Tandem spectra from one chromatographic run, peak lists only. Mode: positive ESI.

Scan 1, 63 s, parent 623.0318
269.938   4
289.943   6
331.953   11
351.960   9
393.970   24
413.977   15
415.971   13
455.988   18
457.982   7
475.993   24
477.989   41
478.988   4
540.006   99
541.008   12
558.016   33
623.032   100

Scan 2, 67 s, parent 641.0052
232.051   9
342.907   9
353.933   15
380.902   9
383.142   13
413.971   12
434.981   9
458.925   10
570.999   9
602.029   100
603.037   17
622.015   18

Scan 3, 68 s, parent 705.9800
234.095   7
285.007   6
291.934   5
304.926   5
360.915   6
404.897   6
419.088   6
476.004   5
540.006   5
578.927   6
582.004   7
602.024   30
603.034   7
622.037   9
623.017   5
644.010   100
645.018   8
646.020   5
665.976   7
669.901   6
685.965   6
705.986   37

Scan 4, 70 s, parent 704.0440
151.015   7
183.016   6
222.041   6
287.943   6
302.058   5
342.976   5
370.997   11
380.899   9
381.224   6
412.863   6
516.942   6
530.767   5
602.023   49
644.013   100
645.006   17
646.015   11
658.964   7
677.976   7
685.972   6

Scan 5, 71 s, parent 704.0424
102.973   7
173.130   6
299.115   5
386.848   5
388.202   7
421.135   6
428.856   8
443.786   6
451.828   5
455.997   6
461.932   6
540.018   17
591.978   5
602.020   34
607.014   6
607.632   5
622.036   8
644.010   100
645.022   8
678.968   5
686.987   5

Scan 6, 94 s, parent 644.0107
120.993   6
274.936   4
308.994   4
354.902   5
363.107   5
371.967   6
392.913   4
407.962   4
434.911   6
435.974   5
477.988   8
480.944   5
518.012   11
518.970   6
540.009   7
562.011   9
602.031   25
622.023   5
637.969   4
644.014   100

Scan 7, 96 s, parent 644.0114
219.015   6
229.925   5
291.939   6
311.946   11
338.944   5
381.011   6
411.834   6
421.997   6
436.980   6
449.994   6
455.984   10
518.016   8
540.021   6
562.025   6
602.024   30
619.962   6
620.998   5
639.969   5
644.012   100

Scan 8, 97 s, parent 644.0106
207.946   5
233.075   5
244.046   4
248.984   5
251.139   6
268.941   5
320.878   5
324.025   6
331.003   4
352.959   4
371.983   5
478.939   7
485.906   7
518.002   5
521.323   6
581.315   5
582.029   8
601.935   5
602.024   32
603.023   8
640.993   7
644.013   100

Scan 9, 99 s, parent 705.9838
223.104   7
311.004   5
436.875   7
455.992   4
478.005   7
480.910   6
513.959   6
539.997   6
544.085   5
551.810   5
553.427   6
602.031   17
644.012   100
645.003   22
645.047   8
646.043   5
685.028   5
705.991   19

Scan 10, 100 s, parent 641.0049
196.997   10
327.039   10
332.987   12
340.869   11
360.968   11
374.032   9
378.972   14
432.886   10
448.417   9
448.919   9
450.945   10
519.995   13
540.814   9
558.815   17
582.037   17
602.024   100
603.012   14
622.031   14
631.002   16

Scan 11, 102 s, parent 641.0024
275.927   11
290.983   8
308.843   9
310.991   10
317.998   8
318.997   7
349.010   8
350.985   7
355.165   8
374.017   8
396.169   8
416.891   12
425.026   11
472.279   9
548.651   6
582.022   13
602.024   100
603.022   10

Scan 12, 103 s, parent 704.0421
206.070   5
218.912   6
248.984   5
279.945   8
302.059   6
350.009   6
402.908   7
429.092   6
435.981   7
452.923   6
506.786   5
539.994   5
582.017   11
602.016   25
622.055   10
637.984   5
639.986   9
641.035   9
644.010   100
645.017   19
646.052   8
695.968   8

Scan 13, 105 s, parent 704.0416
138.994   5
421.127   4
492.840   5
536.746   5
562.007   5
582.023   12
592.806   4
602.030   17
603.019   6
622.028   5
640.976   5
644.012   100
645.019   14
665.607   5

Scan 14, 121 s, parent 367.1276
119.001   4
137.010   6
163.028   10
179.021   5
181.039   17
189.042   19
205.032   8
207.053   66
208.060   5
225.062   18
233.070   39
234.071   6
249.063   7
251.078   79
252.080   7
275.078   5
277.096   98
278.097   15
295.106   8
303.118   4
321.120   100
322.122   11

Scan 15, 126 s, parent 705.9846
170.026   6
205.079   6
220.052   7
349.076   4
383.916   5
390.816   5
414.865   4
489.939   5
490.811   4
508.792   9
518.987   5
600.974   5
602.030   34
603.038   10
622.006   7
644.016   100
645.012   14
657.988   8
677.655   6
685.984   5
695.907   6
705.991   31

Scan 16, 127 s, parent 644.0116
171.066   5
180.061   6
183.028   7
192.017   6
268.868   7
269.954   8
308.963   8
328.962   6
342.918   7
347.885   5
428.952   6
446.863   6
455.991   13
475.944   6
489.095   9
497.986   5
518.003   14
540.021   14
562.016   16
576.086   8
602.029   21
644.014   100

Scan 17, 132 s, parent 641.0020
294.974   8
297.035   13
449.891   9
458.932   8
503.928   10
518.013   9
602.017   100
603.030   15
632.990   10

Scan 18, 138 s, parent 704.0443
273.162   10
285.018   6
327.909   5
393.292   8
408.920   6
409.216   6
423.858   6
447.086   6
460.990   5
519.963   7
555.741   8
596.780   5
602.020   28
622.020   9
644.012   100
645.019   15
646.027   8
647.036   5
685.985   5
704.038   6

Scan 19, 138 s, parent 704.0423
158.968   4
189.073   4
312.982   4
387.910   5
530.914   5
538.002   4
582.009   4
602.025   19
644.016   100
645.015   8
657.971   4

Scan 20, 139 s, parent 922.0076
135.121   6
301.013   8
301.142   8
303.152   7
349.005   5
359.043   7
435.951   6
498.760   6
573.719   6
622.031   10
622.077   6
631.106   6
644.011   12
697.999   6
706.018   6
790.002   9
827.118   7
919.915   7
922.016   100

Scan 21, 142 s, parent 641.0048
311.954   10
333.958   20
358.957   12
361.957   11
365.107   21
384.974   10
403.492   11
413.970   15
416.975   11
424.889   15
452.224   13
466.052   11
479.978   12
502.972   11
529.153   10
538.994   11
582.010   33
601.931   10
602.022   100
603.030   31
603.072   13
637.948   20

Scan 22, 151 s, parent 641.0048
161.005   20
271.969   9
293.130   15
315.008   11
396.959   12
463.045   14
472.796   9
477.993   11
478.977   18
509.402   15
518.706   15
540.000   10
543.909   10
582.044   9
602.017   100
603.030   22
604.035   9
619.989   15

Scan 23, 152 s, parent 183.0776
97.968   12
100.992   10
113.962   13
115.980   7
116.031   11
119.003   33
122.023   7
131.974   22
137.013   25
139.053   29
143.000   11
145.021   16
152.062   7
155.021   13
161.006   11
161.065   34
162.070   9
163.029   100
176.977   10
179.026   16
181.038   98
183.078   26

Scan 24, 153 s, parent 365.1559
100.981   5
139.041   8
179.023   4
181.039   9
203.065   6
207.063   8
209.139   4
220.016   5
223.103   6
224.076   4
226.066   5
231.119   5
277.096   18
284.096   4
295.092   5
305.155   58
363.163   100

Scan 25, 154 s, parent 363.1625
180.136   7
189.045   6
203.184   8
226.075   6
230.136   7
277.092   8
278.897   8
305.156   22
306.160   5
338.913   9
347.170   7
361.164   6
363.164   100

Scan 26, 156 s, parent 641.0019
156.068   8
201.014   8
325.114   9
336.084   7
348.992   6
370.883   6
434.240   7
435.972   7
436.833   6
475.988   6
499.996   8
501.115   7
519.991   10
540.002   6
540.970   9
568.110   7
582.016   7
602.017   100
603.028   18
616.039   7
622.025   11
637.968   13

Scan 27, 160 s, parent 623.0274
287.946   4
289.941   7
331.951   9
333.949   4
351.957   8
353.954   5
373.962   4
393.970   18
395.964   4
413.976   15
415.971   15
416.962   4
455.985   19
457.984   6
475.991   21
477.990   39
478.988   4
540.005   93
541.008   13
558.017   31
559.021   4
623.033   100

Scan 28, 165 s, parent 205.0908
100.989   37
119.002   38
119.035   11
126.043   16
134.023   12
137.013   28
139.053   39
145.018   63
145.052   14
155.027   9
160.032   11
161.062   50
163.029   54
165.068   15
172.019   12
179.019   11
181.038   100
182.044   14
183.071   24
187.033   25
189.042   67
205.090   71

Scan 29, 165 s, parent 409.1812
212.012   4
294.986   4
341.234   5
349.184   61
350.191   12
407.189   100
409.183   24

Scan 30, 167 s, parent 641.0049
170.102   11
228.035   13
248.974   9
257.109   10
275.172   12
342.974   11
345.937   9
357.065   14
358.829   9
369.151   10
393.957   12
406.117   9
474.199   10
541.982   13
570.729   12
602.022   100
603.032   20
637.956   14
641.009   14

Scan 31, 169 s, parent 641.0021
161.007   12
187.108   11
345.059   14
351.017   10
378.913   9
385.227   14
403.995   13
518.017   9
556.242   11
562.009   19
601.963   11
602.028   100
603.036   14
622.026   16

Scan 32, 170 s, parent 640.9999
203.960   9
206.972   10
233.073   11
295.082   11
381.976   9
396.982   14
401.105   10
430.942   9
475.132   10
484.768   10
534.224   10
540.830   14
541.994   9
562.030   9
582.016   14
600.953   9
602.022   100
603.018   34
604.032   13
622.037   10
623.056   10
640.994   10

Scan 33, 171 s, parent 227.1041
100.989   8
119.001   7
137.011   15
139.050   7
145.015   11
161.066   25
163.027   25
181.037   49
183.078   30
189.044   20
205.091   35
207.052   100
208.056   8
225.064   17
227.102   45

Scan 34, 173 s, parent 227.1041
100.992   8
114.089   7
119.001   14
123.083   5
137.009   8
139.048   11
145.018   5
161.063   30
163.028   28
179.022   5
181.038   37
182.043   11
183.078   20
188.036   6
189.043   45
205.093   22
207.054   100
207.979   5
209.051   5
211.046   6
225.064   26
227.101   25

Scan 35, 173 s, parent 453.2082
163.024   5
177.006   4
189.013   4
189.049   5
195.026   5
207.054   6
231.047   5
260.963   4
267.045   4
393.210   23
394.221   5
395.202   4
451.213   100
453.212   59

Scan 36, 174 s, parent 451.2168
112.082   5
190.024   7
201.005   5
219.218   8
227.138   6
237.027   6
250.943   5
255.050   5
257.987   6
259.022   5
259.109   6
267.107   6
277.102   5
283.036   5
302.857   7
313.095   7
352.017   7
380.900   7
393.213   24
411.203   6
417.215   6
451.213   100

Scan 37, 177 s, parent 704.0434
101.068   6
176.029   7
188.059   6
216.150   7
293.225   6
295.191   6
301.072   10
313.123   6
328.079   8
363.103   6
396.939   6
437.100   7
443.000   7
454.218   6
561.047   6
602.030   7
603.049   6
623.067   6
644.014   100
645.029   10
645.973   6
658.022   6

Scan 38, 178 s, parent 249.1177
137.011   9
139.052   5
145.014   7
161.065   35
163.027   29
174.075   7
181.037   41
182.051   4
183.074   20
189.044   29
195.051   5
196.085   13
205.091   34
207.054   87
208.061   6
218.097   4
225.061   12
227.103   56
230.070   4
233.068   60
234.068   4
249.117   100

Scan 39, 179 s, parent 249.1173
137.007   25
145.021   12
152.050   17
161.063   61
163.028   39
169.008   11
174.073   19
181.038   71
183.075   67
189.044   44
196.063   17
199.048   12
205.095   35
207.053   100
209.055   17
225.067   43
226.064   14
227.107   51
230.070   11
233.073   88
235.078   11
249.116   72

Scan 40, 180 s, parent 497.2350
181.000   5
206.064   4
251.082   4
261.126   4
305.155   4
308.845   6
368.093   4
421.913   4
437.230   27
438.230   6
495.242   100
497.240   62

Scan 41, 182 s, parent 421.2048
97.032   2
181.016   4
183.022   2
189.166   3
196.030   3
213.001   3
219.016   4
238.912   2
245.958   2
258.037   2
280.938   2
308.101   2
314.199   3
331.208   2
343.164   2
356.968   3
371.216   2
375.185   5
376.211   3
398.830   3
419.223   11
421.206   100

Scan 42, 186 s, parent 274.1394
115.053   70
133.046   61
137.090   79
149.098   67
180.067   67
195.023   80
219.096   71
232.090   68
234.953   67
238.128   68
249.034   65
252.953   87
257.026   82
258.134   55
268.005   70
272.154   100

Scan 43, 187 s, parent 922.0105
218.949   5
272.934   6
297.142   8
304.167   8
353.935   9
406.871   5
451.995   5
469.165   6
538.391   8
548.922   7
583.842   5
602.986   6
614.744   7
626.886   7
644.017   11
658.069   7
676.907   5
699.979   6
856.746   7
922.010   100

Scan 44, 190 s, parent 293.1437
100.994   18
120.047   18
162.068   26
163.026   20
174.068   20
185.073   26
195.059   17
196.086   19
200.966   17
207.053   96
210.113   17
227.102   38
233.069   36
237.017   17
240.114   20
249.123   40
251.076   63
262.128   22
271.126   54
277.096   100
278.096   17
293.145   88

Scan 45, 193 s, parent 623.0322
289.943   7
290.928   5
291.939   4
331.954   9
333.949   5
351.960   7
353.955   4
373.966   4
393.971   23
395.967   4
413.977   13
415.974   14
455.987   21
457.984   6
475.994   21
477.990   39
478.988   5
540.007   100
541.012   12
558.018   35
559.021   5
623.033   97

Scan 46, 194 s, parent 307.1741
115.075   43
123.028   41
129.057   40
156.072   26
157.024   23
160.005   25
170.985   26
177.114   100
191.021   24
195.119   26
207.017   29
216.954   22
217.098   26
221.067   25
225.006   41
233.195   35
243.097   25
247.048   25
255.062   22
272.985   21
287.081   22
305.151   38

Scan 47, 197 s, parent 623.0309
287.948   5
289.944   6
290.926   5
291.938   6
331.954   12
333.949   4
351.959   8
353.955   7
373.964   5
393.971   26
395.967   5
413.977   17
415.971   14
455.987   22
457.984   7
475.993   27
477.990   44
478.986   6
540.007   100
541.007   14
558.017   36
623.032   99

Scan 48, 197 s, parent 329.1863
124.009   7
132.052   7
133.085   100
134.091   7
173.079   11
177.112   32
178.092   9
178.119   8
199.093   10
212.942   7
217.104   17
217.923   9
221.140   9
222.145   7
239.145   14
243.116   8
276.922   7
281.917   7
283.170   16
286.278   7
287.141   9
309.190   10

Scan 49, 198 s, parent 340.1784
133.085   28
151.087   26
163.029   30
173.116   65
177.116   41
184.075   32
193.029   26
207.058   32
239.095   26
241.113   29
245.084   35
251.096   35
252.080   29
267.083   35
278.108   37
283.080   26
283.182   32
287.923   26
315.663   54
321.124   44
337.664   100
338.187   86

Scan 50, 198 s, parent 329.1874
117.088   26
133.087   100
177.112   97
178.939   25
191.175   26
192.108   29
199.096   25
208.087   21
216.045   27
217.106   23
219.133   25
221.004   22
221.151   27
225.050   25
231.042   34
247.091   28
259.119   63
270.152   26
283.173   25
293.224   24
305.140   24
309.256   28

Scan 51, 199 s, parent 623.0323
269.937   5
274.933   4
289.943   7
331.954   10
351.961   6
353.954   5
373.964   5
393.971   24
413.979   18
415.972   16
455.988   22
457.984   5
475.993   24
477.989   43
478.990   5
540.007   100
541.008   12
558.017   38
559.021   5
623.033   98

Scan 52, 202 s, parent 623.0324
289.943   7
291.938   5
329.957   4
331.953   10
351.962   7
352.945   4
353.954   5
373.966   4
393.970   26
395.966   4
413.978   16
415.973   14
455.989   18
457.984   6
475.993   25
477.989   35
478.988   5
540.005   100
541.009   12
558.016   37
559.020   5
623.032   91

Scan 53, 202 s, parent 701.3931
123.005   3
139.076   2
164.927   2
218.045   2
239.914   2
262.989   2
298.986   3
304.833   2
309.035   2
385.741   2
393.130   2
436.976   2
454.891   2
501.963   2
503.028   2
533.204   2
580.910   2
582.019   3
602.014   3
617.114   2
644.011   12
701.391   100

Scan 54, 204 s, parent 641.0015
136.024   8
167.097   7
217.041   6
219.041   8
237.025   7
257.102   8
300.996   11
357.989   7
361.156   9
387.032   8
393.026   7
393.935   7
395.045   6
502.813   8
517.994   6
541.010   7
543.025   6
556.156   7
602.024   100
603.033   23
623.019   7
639.320   10

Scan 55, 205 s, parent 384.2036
113.060   7
116.997   6
133.086   26
164.936   6
173.076   6
177.116   9
190.125   6
197.126   8
207.053   11
251.089   6
255.027   6
280.186   8
287.143   6
295.131   7
296.961   6
327.193   6
342.936   6
343.126   8
349.226   6
381.204   7
382.171   7
384.201   100

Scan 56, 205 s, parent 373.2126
133.082   100
177.110   72
180.105   24
194.960   24
195.058   21
199.090   23
205.085   29
211.019   30
221.134   24
230.879   22
252.081   24
261.132   23
262.124   23
262.993   32
272.988   25
293.997   28
307.056   26
328.202   22
331.178   21
339.977   22
351.961   21
371.061   23

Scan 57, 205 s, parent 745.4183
161.013   2
167.075   2
171.089   2
275.121   3
283.118   3
310.088   2
328.983   2
329.920   3
343.077   2
372.969   2
417.015   2
602.014   5
614.529   3
622.030   3
627.316   2
640.028   2
645.006   2
705.980   3
707.108   2
707.983   3
742.461   2
745.411   100

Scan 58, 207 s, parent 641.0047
178.075   11
181.135   9
249.096   10
275.019   8
317.204   11
330.953   12
369.051   9
455.981   11
480.090   9
497.208   8
520.950   10
562.001   8
562.294   10
563.019   9
602.017   100
602.108   10
603.023   40
615.249   9
639.309   9
641.003   21

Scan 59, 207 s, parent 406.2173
123.122   6
133.083   10
177.117   23
178.114   7
187.105   9
190.039   6
191.177   8
243.118   8
251.081   11
257.195   6
260.864   7
297.051   7
333.927   10
341.231   10
365.155   6
365.959   6
394.207   6
403.230   20
403.719   12
404.229   8
404.696   7
406.217   100

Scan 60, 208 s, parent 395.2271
114.051   18
129.108   22
133.084   58
150.090   17
166.088   21
177.113   100
178.116   42
195.119   17
199.138   25
215.091   20
221.135   51
245.132   17
258.892   19
264.917   19
298.958   18
302.987   21
313.166   22
326.879   17
347.172   23
349.168   19
391.185   30
393.204   28

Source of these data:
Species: Actinomycetes
Project: T ISH SEVEN STRAIN MODELLING
